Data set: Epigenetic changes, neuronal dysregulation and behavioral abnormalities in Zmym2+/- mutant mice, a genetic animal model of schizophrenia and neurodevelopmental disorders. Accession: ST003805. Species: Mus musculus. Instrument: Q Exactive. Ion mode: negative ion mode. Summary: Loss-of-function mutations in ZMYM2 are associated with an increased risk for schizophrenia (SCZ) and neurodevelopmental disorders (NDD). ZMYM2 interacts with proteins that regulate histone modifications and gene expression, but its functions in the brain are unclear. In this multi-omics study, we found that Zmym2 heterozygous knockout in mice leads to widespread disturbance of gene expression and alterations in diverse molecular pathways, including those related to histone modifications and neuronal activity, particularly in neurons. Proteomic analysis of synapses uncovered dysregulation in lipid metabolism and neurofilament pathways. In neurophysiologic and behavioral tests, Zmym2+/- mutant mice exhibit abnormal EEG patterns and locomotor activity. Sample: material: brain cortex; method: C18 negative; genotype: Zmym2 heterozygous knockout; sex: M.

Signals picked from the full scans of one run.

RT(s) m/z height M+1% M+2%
969 212.075 1.5e6 - -
969 149.967 4.8e5 - -
969 109.999 4.0e5 - -
969 79.957 3.7e5 - -
970 135.895 8.4e5 - -
970 136.999 8.5e5 - -
970 150.023 5.8e5 - -
970 149.969 5.7e5 - -
970 149.963 3.0e5 - -
971 149.749 4.2e5 - -
971 106.041 1.3e6 - -
972 107.036 1.4e6 - -
972 80.965 7.5e5 - -
972 131.036 6.7e5 - -
972 124.004 5.6e5 - -
972 112.999 2.9e5 - -
973 110.007 2.9e6 - -
973 109.000 5.7e5 - -
975 150.012 9.3e5 - -
975 109.001 4.8e5 - -
975 212.075 2.6e6 - -
975 106.041 2.1e6 - -
975 107.036 3.6e5 - -
975 150.014 1.1e6 - -
975 323.168 4.2e5 - -
976 150.011 9.4e5 - -
977 133.999 2.8e6 - -
977 149.976 1.2e6 - -
978 150.015 5.1e5 - -
979 107.036 1.7e6 - -
979 131.036 9.2e5 - -
979 90.009 4.4e5 - -
979 149.982 4.4e5 - -
979 109.001 3.6e5 - -
980 80.965 9.5e5 - -
980 161.913 4.2e5 - -
980 132.868 4.3e5 - -
981 149.968 3.2e5 - -
981 138.970 2.6e6 - -
981 106.041 1.7e6 15 -
981 321.173 9.8e5 19 -
981 115.921 3.7e5 - -
981 79.957 3.1e5 - -
982 107.036 9.7e5 - -
982 83.025 5.1e5 - -
982 145.052 4.1e5 - -
982 156.012 3.9e5 - -
982 149.988 2.4e6 - -
982 90.986 2.4e6 - -
982 109.000 5.1e5 - -
982 146.960 5.1e5 - -
982 79.957 3.2e5 - -
983 311.153 4.1e5 - -
984 149.975 6.1e5 - -
984 107.036 1.0e6 - -
984 150.012 7.1e5 - -
984 117.929 1.2e6 7 -
984 150.014 8.7e5 - -
984 149.976 5.0e5 - -
984 135.971 3.3e5 - -
984 109.000 3.1e5 - -
986 192.944 2.4e6 5 -
986 190.965 1.9e6 - -
986 110.007 1.8e6 - -
986 117.929 1.3e6 - -
986 208.976 1.3e6 - -
986 411.241 5.2e5 - -
986 325.163 4.1e5 - -
986 240.966 3.8e5 - -
986 164.986 3.1e5 - -
986 309.174 2.6e6 19 -
986 158.939 2.6e6 - -
986 224.971 2.2e6 5 -
986 150.970 1.9e6 - -
986 210.991 1.3e6 - -
986 94.981 1.2e6 - -
986 183.012 8.0e5 - -
986 236.970 7.3e5 - -
986 218.960 5.6e5 - -
986 397.226 5.2e5 - -
986 411.093 4.3e5 27 -
986 455.185 3.9e5 - -
986 150.021 3.6e5 - -
986 410.236 3.6e5 - -
986 421.226 3.3e5 - -
986 154.965 3.0e5 - -
986 206.960 2.9e5 - -
986 383.189 4.9e5 22 -
986 79.957 2.9e5 - -
987 222.955 8.7e5 - -
987 106.981 4.3e5 - -
987 194.960 1.9e6 5 6
987 80.965 9.4e5 - -
987 107.036 8.0e5 - -
987 180.961 5.7e5 - -
987 179.968 5.5e5 - -
987 150.006 3.7e5 - -
988 311.183 3.0e5 - -
988 114.934 5.8e5 - -
988 212.075 2.5e6 - -
988 174.970 3.3e5 - -
988 159.939 2.9e5 - -
988 469.200 2.8e5 - -
989 149.976 3.9e5 - -
989 106.041 2.8e6 - -
990 107.036 1.1e6 - -
991 150.006 3.2e5 - -
991 149.980 3.0e5 - -
991 122.976 2.5e6 - -
991 149.989 1.0e6 - -
991 133.999 2.4e6 - -
991 321.210 1.4e6 19 -
991 107.036 1.1e6 - -
991 341.195 6.5e5 - -
991 307.194 6.1e5 - -
991 311.149 5.4e5 - -
991 83.025 5.0e5 - -
991 295.174 4.8e5 - -
991 381.231 4.4e5 - -
991 324.193 3.1e5 - -
992 150.013 7.2e5 - -
992 149.974 5.9e5 - -
993 150.991 1.8e6 - -
993 150.014 3.0e5 - -
993 107.036 2.2e6 - -
993 131.036 9.0e5 - -
993 145.052 5.7e5 - -
993 83.025 4.9e5 - -
993 90.009 3.6e5 - -
993 133.052 2.8e5 - -
994 323.189 2.3e6 - -
994 146.011 2.0e6 - -
994 309.280 1.6e6 22 -
994 149.989 1.5e6 - -
994 353.200 1.3e6 - -
994 367.215 8.4e5 18 -
994 337.205 7.9e5 - -
994 149.986 5.5e5 - -
994 96.960 4.3e5 - -
994 131.036 5.6e5 - -
996 107.036 1.1e6 - -
996 83.025 4.7e5 - -
997 138.970 2.4e6 - -
997 131.036 1.6e6 - -
997 145.052 8.5e5 - -
997 83.025 8.1e5 - -
997 133.052 5.6e5 - -
997 90.009 4.8e5 - -
997 150.013 3.1e5 - -
998 133.999 2.1e6 - -
999 107.036 1.0e6 - -
1001 146.011 1.9e6 - -
1001 122.976 1.8e6 - -
1001 136.891 1.5e6 - -
1001 117.929 7.3e5 6 -
1001 149.976 4.2e5 - -
1001 268.975 3.1e5 - -
1002 107.036 2.1e6 - -
1002 131.036 1.2e6 - -
1002 145.052 5.7e5 - -
1002 90.009 5.2e5 - -
1002 133.052 3.8e5 - -
1002 157.052 2.8e5 - -
1003 133.999 2.4e6 - -
1004 149.975 3.2e5 - -
1004 459.293 3.0e5 - -
1004 138.970 1.5e6 3 -
1004 107.036 1.2e6 - -
1004 131.036 7.2e5 - -
1005 83.025 1.0e6 - -
1005 145.052 9.8e5 - -
1005 133.052 7.5e5 - -
1005 132.057 3.2e5 - -
1005 367.357 4.7e5 - -
1005 149.975 3.7e5 - -
1005 146.966 3.2e5 - -
1006 131.036 2.7e6 - -
1006 138.970 1.7e6 - -
1006 145.052 1.6e6 - -
1006 83.025 1.1e6 - -
1006 133.052 8.1e5 - -
1006 116.025 7.6e5 - -
1006 130.041 7.6e5 - -
1006 157.052 6.8e5 - -
1006 92.025 6.4e5 - -
1006 172.062 5.4e5 - -
1006 118.041 5.1e5 - -
1006 91.030 4.8e5 - -
1006 117.020 4.6e5 - -
1006 121.052 3.8e5 - -
1006 132.057 3.8e5 - -
1006 120.057 3.8e5 - -
1006 159.067 3.2e5 - -
1006 186.078 3.0e5 - -
1007 136.891 1.3e6 - -
1007 133.999 2.6e6 - -
1007 122.976 1.3e6 - -
1009 110.007 8.7e5 - -
1009 131.036 4.9e5 - -
1009 145.052 3.8e5 - -
